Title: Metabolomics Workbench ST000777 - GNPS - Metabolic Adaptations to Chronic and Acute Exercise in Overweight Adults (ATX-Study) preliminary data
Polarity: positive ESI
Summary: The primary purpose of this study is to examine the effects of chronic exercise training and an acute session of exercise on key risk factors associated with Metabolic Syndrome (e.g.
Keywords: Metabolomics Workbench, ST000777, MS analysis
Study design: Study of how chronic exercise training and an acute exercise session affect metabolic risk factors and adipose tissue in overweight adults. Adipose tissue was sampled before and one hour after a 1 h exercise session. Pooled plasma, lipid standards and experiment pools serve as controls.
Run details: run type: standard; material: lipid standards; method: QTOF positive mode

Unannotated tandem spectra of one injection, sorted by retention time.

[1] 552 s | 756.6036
100.1119 1
337.2409 26
360.3561 1
397.2976 3
416.3055 1
636.5236 1
696.5850 34
756.6048 100

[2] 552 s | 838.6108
419.2433 15
498.3034 3
680.6155 4
761.4963 7
761.5167 3
773.5433 6
778.5875 100
791.5570 6
838.6155 60

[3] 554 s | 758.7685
83.0877 6
100.1130 100
101.1159 17
337.2431 14
338.2448 17
339.2453 13
417.3118 3
697.5986 8
698.5907 56
756.3290 3

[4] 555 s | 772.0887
114.0915 16
352.2209 75
360.3475 12
431.2872 36
468.6605 14
611.8859 16
640.6243 100
711.5566 58
712.5659 12
753.5372 42

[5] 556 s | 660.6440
360.3623 4
361.3449 2
361.3632 5
362.3641 8
640.6196 2
641.6312 16
642.5879 4
642.6388 100
642.6808 3

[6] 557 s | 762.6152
184.0728 50
413.2625 2
680.6197 100
702.6016 7
702.6251 2

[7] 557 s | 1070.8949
413.2657 91
663.4444 4
680.6229 100
1070.9004 97

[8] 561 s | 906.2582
221.0842 3
266.9962 1
281.0529 4
295.1044 1
341.0199 5
355.0683 10
415.0388 1
429.0864 13
503.1119 1
906.2588 100

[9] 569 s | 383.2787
218.9484 21
262.9597 30
271.1580 40
322.9349 25
322.9666 56
322.9933 83
323.0199 17
323.0579 17
323.2304 17
383.2781 100

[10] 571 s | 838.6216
521.2524 3
722.4635 3
761.5024 32
761.5334 7
773.5379 28
778.4158 2
791.5547 23
803.5901 6
821.5702 2
838.6269 100

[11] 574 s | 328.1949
98.9835 100
133.0889 38
154.0706 25
175.9897 35
177.1177 27
223.9470 10
239.1519 21
283.1789 50
311.1656 47
328.1982 24

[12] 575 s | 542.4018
88.1091 7
225.0022 11
477.2873 32
507.3339 100

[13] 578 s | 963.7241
235.1693 1
291.2330 11
329.2554 1
347.2611 1
655.4969 13
673.4954 1
903.5768 1
963.7302 100

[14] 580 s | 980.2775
221.0841 3
281.0521 8
341.0167 6
355.0690 7
415.0344 3
429.0878 12
503.1067 7
926.7914 2
963.7294 11
980.2787 100

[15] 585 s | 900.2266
595.7628 13
596.7778 13
597.7757 7
611.8820 16
612.8870 4
900.2251 100

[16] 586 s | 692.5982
161.0956 3
191.1102 3
191.1826 6
205.1232 5
233.1519 3
414.2653 3
415.3186 3
429.3198 4
675.5621 28
692.5942 100

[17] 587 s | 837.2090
531.7325 5
531.7469 2
532.7465 32
533.7516 21
534.7590 6
611.8762 6
612.8860 22
613.8978 12
743.4725 1
837.2054 100

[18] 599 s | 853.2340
547.7570 2
548.7686 34
549.7778 24
550.7787 1
612.8513 1
612.8821 17
613.8953 7
765.6254 2
801.6268 2
853.2311 100

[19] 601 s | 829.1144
88.1128 18
577.8500 2
659.9221 4
742.0070 42
829.1119 100

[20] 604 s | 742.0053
524.4670 1
577.8546 26
659.9266 10
742.0101 100

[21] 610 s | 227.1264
80.9536 46
84.0476 35
102.1270 72
166.9639 100
185.1662 18

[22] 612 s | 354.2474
88.1136 100
107.9684 48
232.9181 22
233.9212 39
234.9015 25
269.0051 24
293.9509 44
294.0448 25
294.1416 25
336.9479 27

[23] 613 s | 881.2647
576.8109 17
577.8011 20
577.8277 9
578.8187 15
579.8305 9
581.8432 11
608.8719 8
610.8890 12
613.8886 6
881.2617 100

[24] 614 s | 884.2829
579.8212 32
580.8287 23
581.8470 7
611.8713 14
611.9061 3
612.8717 11
612.9045 9
613.8903 4
824.0706 2
884.2840 100

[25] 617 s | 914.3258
608.8589 3
609.8644 26
610.8734 17
611.8782 13
612.8840 9
613.8912 9
614.8920 1
914.3248 100

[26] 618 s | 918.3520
612.8853 10
613.8915 98
614.8932 9
918.3510 100

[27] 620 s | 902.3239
596.8572 4
597.8627 54
598.8649 5
612.8892 2
613.8910 26
614.8904 4
902.3201 100

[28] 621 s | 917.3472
611.8787 8
612.8839 83
613.8913 50
614.8945 5
917.3434 100

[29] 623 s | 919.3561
612.8857 5
613.8914 68
614.8948 100
615.8994 7
919.3539 100

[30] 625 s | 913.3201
607.8516 4
608.8597 35
609.8658 39
610.8718 34
611.8786 23
612.8841 13
613.8904 5
614.8977 1
913.3199 100

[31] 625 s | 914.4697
608.8600 9
609.8665 88
610.8735 100
611.8796 76
612.8852 44
613.8921 18
614.8949 3

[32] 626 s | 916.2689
610.8726 12
611.8790 100
612.8856 90
613.8906 36
614.8934 4

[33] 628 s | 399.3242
88.1101 5
103.1311 6
199.0724 5
256.9641 17
299.1652 6
338.9686 100
339.0855 10
339.1655 6
382.1739 9
399.3191 26

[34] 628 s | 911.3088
605.8592 1
606.8503 12
607.8535 17
608.8585 12
609.8694 10
610.8737 7
611.8784 6
612.8879 4
613.8881 2
911.3041 100

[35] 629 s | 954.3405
847.5574 10
954.3300 100

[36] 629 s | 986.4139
88.0758 1
88.1119 12
986.4269 100

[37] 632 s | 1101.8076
281.0513 8
341.0123 4
342.0197 3
355.0716 15
356.0727 5
371.1017 13
429.0879 7
430.0897 4
445.1199 8
1101.8146 100

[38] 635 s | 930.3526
609.8639 8
610.8741 9
611.8679 7
625.8935 14
626.9059 20
627.9014 9
627.9243 2
628.9161 4
629.9240 4
930.3600 100

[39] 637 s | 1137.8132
281.0538 6
341.0243 5
355.0679 27
356.0728 6
371.0995 28
372.1046 8
429.0901 14
445.1226 16
503.1069 5
1137.8210 100

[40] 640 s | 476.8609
86.0990 13
313.2756 100
459.3164 61

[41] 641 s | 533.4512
143.0178 28
278.2218 7
329.2124 18
330.2163 18
403.2342 6
473.2688 14
516.3419 9
516.3679 13
516.4150 100
533.4454 15

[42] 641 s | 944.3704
610.8740 2
639.9143 8
640.9035 7
641.9312 9
908.3912 3
944.3668 100

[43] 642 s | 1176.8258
281.0516 5
355.0601 6
355.0729 2
356.0675 11
357.0715 10
371.1052 8
373.0950 6
430.0775 7
445.1029 2
1176.8363 100

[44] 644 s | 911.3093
606.8408 19
607.8527 18
608.8561 18
608.9025 1
609.8657 18
610.8693 15
611.8854 9
612.8947 3
613.8896 4
911.3154 100

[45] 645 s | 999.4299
100.1128 6
102.1248 1
613.8857 5
641.5245 2
917.2492 2
999.4341 100

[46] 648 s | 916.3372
88.1114 1
610.8573 6
611.8808 44
612.8873 32
613.8977 14
614.9016 4
855.7766 2
855.8070 4
856.8098 8
916.3412 100

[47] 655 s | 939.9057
88.1126 11
89.1183 5
291.2332 3
580.5331 3
871.7459 5
871.7795 17
873.7545 6
873.7891 8
895.7978 4
939.9048 100

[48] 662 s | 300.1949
89.0571 3
89.0644 8
177.1095 18
283.1720 100
283.2593 18

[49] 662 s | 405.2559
149.0166 5
241.0221 4
320.0055 2
327.9558 5
344.9481 5
344.9713 20
359.1619 3
405.2611 100

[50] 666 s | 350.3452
88.1141 9
112.0744 4
176.9925 2
263.1618 5
267.1459 5
297.9299 7
332.9497 3
332.9987 3
333.1880 4
350.3409 100

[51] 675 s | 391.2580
71.0872 3
113.1328 3
121.0280 2
149.0230 100
167.0336 16
261.1492 4
279.1588 14

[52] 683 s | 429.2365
102.1291 14
271.1453 16
309.9398 6
324.9994 12
341.0337 10
343.9448 6
365.9490 7
368.9223 13
368.9842 12
429.2424 100

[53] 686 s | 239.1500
77.0430 32
80.9480 54
84.0822 47
105.0340 59
163.0741 100
180.9772 65
197.1030 51

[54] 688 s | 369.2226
80.9491 51
88.1159 47
175.1422 66
181.0887 38
225.0897 43
262.9840 69
265.9942 46
308.9272 37
308.9472 100
311.1278 38

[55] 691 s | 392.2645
149.0232 100
150.0264 49
167.0333 13
168.0367 7
271.9391 7
279.1593 4
280.1630 9
296.9151 6
314.9265 5
331.9554 5

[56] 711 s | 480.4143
88.1127 100
89.1165 37
90.1198 3
344.9276 4
372.9702 10
414.2754 3

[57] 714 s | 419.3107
88.1118 49
89.1161 30
149.0231 86
298.9511 35
314.9731 38
340.9443 48
358.9533 95
358.9849 33
359.0770 27
419.3123 100

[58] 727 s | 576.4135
102.1258 3
447.2560 1
516.1874 3
559.3911 17
576.4140 100

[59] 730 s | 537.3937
281.0493 5
282.0506 6
327.9600 2
416.0368 3
459.1955 2
477.1971 1
504.1002 5
537.3927 100

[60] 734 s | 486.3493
88.1133 28
269.1073 7
486.3502 100

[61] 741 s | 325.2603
88.1137 64
107.9657 5
264.9950 100
325.2586 95

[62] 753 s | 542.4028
88.1131 9
222.9894 6
225.0050 13
253.0356 10
422.1034 8
477.2929 14
507.3330 18
507.3520 15
525.3505 13
542.4017 100

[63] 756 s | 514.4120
88.1140 22
128.9524 2
371.1757 5
391.0388 1
410.1953 5
413.2683 6
429.2979 1
454.1872 4
479.2693 3
514.4106 100

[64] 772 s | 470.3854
88.1135 20
102.1263 1
385.1784 5
470.3821 100

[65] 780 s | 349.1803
226.8672 14
254.9021 24
286.8940 39
295.9032 14
296.9192 94
314.9216 38
314.9356 23
331.9556 60
332.0024 14
349.1811 100

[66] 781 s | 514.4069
88.1142 24
102.1303 3
289.9891 4
328.2137 3
413.2635 42
429.2299 7
432.2418 2
454.0501 9
454.2351 2
514.4119 100

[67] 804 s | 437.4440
88.1119 71
149.0224 11
256.9626 73
377.1364 5
377.2024 27
377.2282 9
377.2543 14
437.4464 100

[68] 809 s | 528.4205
88.1141 15
102.1284 100
468.2125 59

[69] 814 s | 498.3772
88.1129 27
344.9370 13
372.9721 52
413.2670 100
498.3796 89

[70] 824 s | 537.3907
281.0499 5
282.0484 12
416.0287 1
459.2008 4
504.0916 1
504.1094 4
537.3948 100

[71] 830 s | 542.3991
88.1134 10
196.9757 3
222.9891 3
225.0078 7
507.3365 31
542.4001 100

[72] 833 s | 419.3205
88.1136 15
149.0253 26
232.9710 14
257.0000 14
275.1661 11
298.9531 12
314.9694 47
340.9445 12
358.9447 13
419.3184 100

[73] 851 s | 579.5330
71.0855 1
413.2702 1
415.2717 1
579.5340 100

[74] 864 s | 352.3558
59.0634 3
84.0829 1
88.1120 12
102.1300 2
149.0163 2
279.0901 8
310.1804 2
352.3589 100

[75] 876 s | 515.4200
88.1138 10
102.1275 5
143.0161 8
329.2145 10
413.2692 10
414.2755 4
433.2529 2
437.2071 10
455.2221 27
515.4180 100

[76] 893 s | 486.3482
88.1127 25
269.1053 6
399.2501 3
486.3449 100

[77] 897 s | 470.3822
88.1133 21
102.1293 1
470.3827 100

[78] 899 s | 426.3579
88.1125 31
102.1317 13
279.9934 6
308.0199 7
321.9770 7
354.8899 9
366.0035 14
366.0546 7
366.1115 32
426.3528 100

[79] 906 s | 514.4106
88.1137 17
413.2605 10
413.2765 7
514.4114 100

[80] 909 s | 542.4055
88.1126 38
196.9753 11
225.0034 6
235.0222 17
253.0383 51
507.3319 100

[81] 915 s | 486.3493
88.1129 20
486.3541 100

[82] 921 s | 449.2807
59.0627 18
389.0033 2
389.0311 1
449.2873 100

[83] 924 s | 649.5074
88.1135 15
259.1149 3
562.4020 100
649.5017 33

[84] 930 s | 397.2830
59.0610 27
216.9432 48
258.9397 85
276.9342 25
276.9558 34
292.9943 37
336.9440 85
336.9717 100
339.1637 25
397.2802 27

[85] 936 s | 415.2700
88.1121 15
89.1152 11
234.9043 8
256.9659 8
294.9396 4
354.9438 9
355.0060 8
371.0375 5
379.9099 13
415.2741 100

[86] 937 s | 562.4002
88.1129 13
399.2826 2
419.2254 2
458.2063 8
475.1215 3
502.1186 3
504.1935 27
518.1803 4
545.1591 6
562.3982 100

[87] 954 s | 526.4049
88.1138 2
526.4088 100

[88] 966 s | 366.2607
88.1129 38
201.0450 13
204.0541 3
279.0938 100
306.0211 3
366.2564 15

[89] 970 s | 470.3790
88.1126 100

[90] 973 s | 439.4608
59.0620 9
88.1127 100
102.1294 52
357.1461 22
357.1581 22
439.4674 41

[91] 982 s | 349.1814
185.9607 5
194.8855 8
244.8816 19
254.9052 30
277.8917 7
286.8943 31
296.9148 95
314.9284 54
331.9564 60
349.1838 100

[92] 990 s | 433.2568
263.0553 9
268.9719 4
268.9951 5
328.9254 2
345.0551 15
347.9562 4
350.9879 2
372.9606 6
373.0083 2
433.2557 100

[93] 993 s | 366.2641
88.1127 38
201.0450 10
204.0632 2
279.0930 100

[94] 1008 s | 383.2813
88.1125 7
198.9626 5
256.9643 8
256.9932 6
262.9223 9
322.9379 19
322.9882 100
339.0043 54
383.2763 10

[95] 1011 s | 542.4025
88.1123 9
225.0033 8
235.0280 3
495.2979 6
507.3382 20
542.3963 100

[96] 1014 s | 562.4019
88.1119 14
504.1985 5
562.3997 100

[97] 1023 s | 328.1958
88.1121 13
98.9846 31
175.9991 10
177.1112 8
216.0352 7
223.9460 7
252.0012 17
283.1734 55
311.1738 66
328.1966 100

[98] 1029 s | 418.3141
88.1137 100
237.8875 6
245.0239 5
256.9621 2
330.0056 3
357.9678 8
358.0479 8
418.3191 11

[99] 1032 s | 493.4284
60.0839 3
102.1283 100
103.1319 27
420.2422 2
476.3003 4

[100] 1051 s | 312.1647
73.0257 10
121.0698 15
183.0999 100
227.0358 11
234.9349 20
239.1509 45
251.9672 18
267.1592 9
295.1878 71
312.1635 96

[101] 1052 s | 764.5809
88.1098 2
102.1282 10
579.5330 45
728.4845 1
764.5742 100

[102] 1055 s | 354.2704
88.1144 100
102.1287 15
103.0747 13
107.9662 25
180.9762 12
186.9965 12
207.1055 17
234.9256 31
250.0171 32
251.9726 18

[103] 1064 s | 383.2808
180.9801 7
198.9586 5
218.9470 9
222.9063 10
256.9650 9
257.0011 12
262.9622 9
322.9083 7
322.9915 100
339.0034 57

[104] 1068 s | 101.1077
55.0580 11
56.0616 9
59.0619 24
59.0695 8
84.0919 13
101.1090 100

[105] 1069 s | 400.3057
74.1001 5
88.1125 47
121.0676 6
133.0843 8
165.0880 8
271.1526 80
295.9850 11
327.2036 12
383.2750 85
400.3104 100

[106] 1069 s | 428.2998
88.1139 10
100.1107 3
102.1308 20
128.9515 4
165.0904 2
271.1550 36
299.1489 8
411.2804 2
428.2999 100

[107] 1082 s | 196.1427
73.0270 3
112.0492 7
113.9522 14
154.0994 20
154.9791 65
161.0858 6
179.0941 54
196.1425 100

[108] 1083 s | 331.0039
88.1153 20
98.9850 100
149.0195 28
174.9995 14
176.9886 69
252.9913 17
253.0076 46
314.1408 25
314.1551 60
331.0010 82

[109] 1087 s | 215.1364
54.9915 10
69.9628 14
112.9227 47
113.9503 96
136.9243 9
154.9309 100
154.9778 99
172.9363 11
196.9343 34
196.9461 34

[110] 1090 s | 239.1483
105.0306 9
105.0465 9
152.9145 55
163.0764 19
170.9267 35
180.9755 40
194.9205 100

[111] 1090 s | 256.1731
59.0569 11
89.0593 6
105.0338 7
133.0929 8
154.9781 10
163.0769 24
195.9593 9
214.1582 7
239.1489 100
239.1688 23

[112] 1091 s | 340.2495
158.9966 26
174.9374 20
180.9784 10
211.0975 63
217.9933 22
220.9205 11
256.9542 12
257.9756 12
323.1580 20
340.2459 100

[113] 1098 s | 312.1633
73.0256 3
73.0341 3
89.0614 4
183.0998 100
239.1507 29
267.1481 26
295.1337 26
295.1487 14
295.1845 21
295.2311 34

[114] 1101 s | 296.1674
103.0401 25
149.0283 18
184.0132 20
279.1380 100

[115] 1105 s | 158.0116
54.9881 28
56.9737 3
98.9764 100
116.0714 7
158.0087 34

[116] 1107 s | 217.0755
54.9884 6
98.9755 100
111.0421 12
157.0187 82
217.0745 17

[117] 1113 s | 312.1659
73.0317 21
121.0636 7
133.0854 4
183.1010 91
211.1064 7
239.1455 61
267.1431 15
312.1678 100
